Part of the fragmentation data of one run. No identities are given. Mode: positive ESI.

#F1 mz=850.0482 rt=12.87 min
W, <5%: 246.921, 232.926, 245.938, 228.910, 299.925, 183.952, 445.118, 443.304, 235.976, 339.939, 810.001, 809.162
M, 5-25%: 850.051, 809.001, 675.980
Vs, >60%: 807.999

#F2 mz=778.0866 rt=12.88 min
M, 5-25%: 694.992, 184.074, 561.968, 778.087, 541.972, 317.938, 223.934, 253.118, 285.104, 774.590, 580.000, 348.921, 383.264, 775.533, 379.317, 153.010
S, 25-60%: 736.044
Vs, >60%: 693.990

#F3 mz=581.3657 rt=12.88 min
W, <5%: 144.914, 258.899, 451.855, 77.005, 83.085
M, 5-25%: 299.147, 579.543, 80.947, 179.145, 468.197, 542.632, 171.041, 82.948, 383.346, 541.002, 170.943, 309.310
Vs, >60%: 581.366

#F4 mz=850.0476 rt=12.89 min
W, <5%: 563.959, 247.936, 655.970, 355.073, 635.961, 810.010, 175.990, 299.058, 359.947, 210.922, 543.970, 232.924
M, 5-25%: 850.048, 809.010, 319.935, 675.970, 245.934
Vs, >60%: 807.997

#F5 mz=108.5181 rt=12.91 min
Vs, >60%: 94.062, 98.009

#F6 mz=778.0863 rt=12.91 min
M, 5-25%: 737.065, 285.008, 223.065, 467.969, 317.940, 245.931, 449.961, 125.001, 357.948, 560.796, 226.009, 284.806, 131.110
S, 25-60%: 184.074, 736.036, 694.992, 778.090
Vs, >60%: 693.992

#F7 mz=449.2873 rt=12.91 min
M, 5-25%: 447.301, 284.818, 80.946, 149.044, 243.896, 93.059, 407.303, 95.082, 447.341, 363.041, 82.943, 337.101, 237.148, 315.163, 87.977, 332.179, 367.824
Vs, >60%: 449.287

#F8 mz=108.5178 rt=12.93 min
M, 5-25%: 106.016, 91.686
S, 25-60%: 100.512, 99.515
Vs, >60%: 108.517

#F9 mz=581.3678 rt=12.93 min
W, <5%: 417.238, 157.017, 184.890, 274.882, 161.132, 191.010, 467.039
M, 5-25%: 190.902, 177.098, 208.919, 264.135, 99.080, 271.151, 534.507, 558.510, 284.997, 578.666
Vs, >60%: 581.369

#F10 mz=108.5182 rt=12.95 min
S, 25-60%: 99.621, 98.509, 95.511
Vs, >60%: 99.510

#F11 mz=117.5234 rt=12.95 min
S, 25-60%: 94.935, 115.964
Vs, >60%: 76.933

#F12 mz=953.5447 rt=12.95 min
M, 5-25%: 309.132, 679.560, 675.261, 462.171
S, 25-60%: 621.291, 149.059, 729.302, 205.122, 164.116, 731.420, 165.122, 620.294, 785.365, 787.354, 732.414
Vs, >60%: 163.112, 619.288, 563.233

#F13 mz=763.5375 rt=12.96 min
M, 5-25%: 722.028, 603.483, 652.408, 761.501, 227.130, 477.934, 597.295, 380.795, 571.401, 743.578, 225.041, 401.273, 257.166, 628.583, 225.078, 432.746, 200.076
Vs, >60%: 763.531

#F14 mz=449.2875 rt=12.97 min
W, <5%: 378.119
M, 5-25%: 447.094, 447.269, 337.155, 197.024, 400.913, 447.196, 82.944, 180.059, 123.043, 415.137, 308.031, 315.179, 362.241, 363.246, 447.228, 343.065
Vs, >60%: 449.288

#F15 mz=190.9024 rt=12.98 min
S, 25-60%: 106.063, 103.015, 150.075, 133.070, 94.067, 151.941, 164.056, 173.107, 120.949, 132.054, 169.035, 151.102, 150.011, 185.914, 158.859
Vs, >60%: 149.083, 190.901, 148.090

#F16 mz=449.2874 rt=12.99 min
W, <5%: 80.936, 438.025, 369.194, 295.228, 229.001, 153.002, 195.002, 447.346, 138.981, 279.197, 156.052
M, 5-25%: 95.087, 157.028, 385.818, 284.826, 344.019, 447.186
Vs, >60%: 449.290

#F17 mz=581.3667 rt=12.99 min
W, <5%: 453.378, 186.084, 300.137, 449.979, 138.133, 190.909, 214.060
M, 5-25%: 248.858, 579.349, 579.297, 306.832, 143.011, 348.795, 579.575, 327.079, 415.116, 107.966
Vs, >60%: 581.368

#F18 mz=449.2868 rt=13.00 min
W, <5%: 82.942
M, 5-25%: 447.276, 447.364, 80.948, 97.105, 302.824, 176.995, 369.297, 123.120, 158.111, 231.896, 284.822, 430.304, 183.098, 417.018, 107.970, 387.802
Vs, >60%: 449.292

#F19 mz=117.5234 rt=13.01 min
S, 25-60%: 98.007
Vs, >60%: 76.934

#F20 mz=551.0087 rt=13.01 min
M, 5-25%: 242.845, 471.990, 484.817, 257.915, 295.967, 450.973, 298.347, 209.008, 495.906, 123.094, 323.147, 537.993
S, 25-60%: 305.145, 527.989, 537.504, 194.015
Vs, >60%: 193.015, 537.004

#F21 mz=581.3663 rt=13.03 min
W, <5%: 190.902, 244.928, 283.286, 213.097, 216.062, 454.025, 310.312, 80.950, 259.169, 208.912, 259.891, 271.155, 383.190, 231.024, 526.109, 518.669
M, 5-25%: 347.159
Vs, >60%: 581.364

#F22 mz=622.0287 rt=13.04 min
W, <5%: 540.007, 290.924, 212.918, 558.019, 248.921, 274.931, 477.993, 247.931, 413.970, 245.936, 311.946, 309.952, 329.961, 267.943, 289.945, 415.968, 287.947
Vs, >60%: 622.030

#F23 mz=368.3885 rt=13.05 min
M, 5-25%: 181.046, 195.099, 184.888, 200.861, 324.225, 165.930, 82.945, 355.063, 235.049, 131.053, 88.074, 119.966, 263.074, 366.134, 222.081, 176.112, 273.095
Vs, >60%: 368.389

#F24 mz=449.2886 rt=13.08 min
W, <5%: 377.141, 225.043, 228.050, 274.106, 280.960, 97.067, 242.051, 237.819
M, 5-25%: 407.298, 80.949, 447.274, 184.886, 447.182, 279.149, 280.879, 375.899, 220.047
Vs, >60%: 449.289

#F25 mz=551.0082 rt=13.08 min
M, 5-25%: 213.988, 227.061, 285.049, 488.723, 460.674
S, 25-60%: 528.982, 306.143, 528.003, 113.129, 117.957, 115.964, 529.953, 95.011, 193.017, 537.987, 223.064, 305.134
Vs, >60%: 536.993

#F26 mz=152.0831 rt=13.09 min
M, 5-25%: 119.963, 134.059, 150.080, 134.079, 111.051, 82.946, 118.965, 127.098, 111.066, 134.960, 136.961, 110.057, 136.040, 133.927
Vs, >60%: 152.081

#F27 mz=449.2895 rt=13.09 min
W, <5%: 389.170, 242.853, 305.260, 219.972, 278.804, 171.019, 141.160, 206.059, 431.298, 297.803, 361.155, 447.237, 302.843, 410.970, 215.094
M, 5-25%: 80.947, 407.298
Vs, >60%: 449.289

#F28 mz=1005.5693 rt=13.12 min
W, <5%: 397.199, 569.321, 413.084, 815.437, 224.054, 309.178
M, 5-25%: 258.157, 215.142, 783.453, 784.457, 159.080, 671.328, 216.150, 727.375, 160.081, 284.818
S, 25-60%: 201.093
Vs, >60%: 257.154

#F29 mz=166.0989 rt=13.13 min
M, 5-25%: 84.044, 148.090, 107.059, 138.061, 123.084, 124.041, 140.978, 109.075, 151.005, 127.087, 126.956, 149.025, 98.061, 149.080, 107.969
S, 25-60%: 125.082
Vs, >60%: 166.097, 124.087

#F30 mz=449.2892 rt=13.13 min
W, <5%: 177.012, 213.051, 315.881, 246.977, 328.981, 428.913, 215.100, 235.208, 245.883, 446.903
M, 5-25%: 447.366, 135.081, 266.090, 432.103, 284.823, 360.019, 364.755
Vs, >60%: 449.288

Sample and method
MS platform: maXis 4G
Run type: blank
Title: Nobel twin study blood plasma
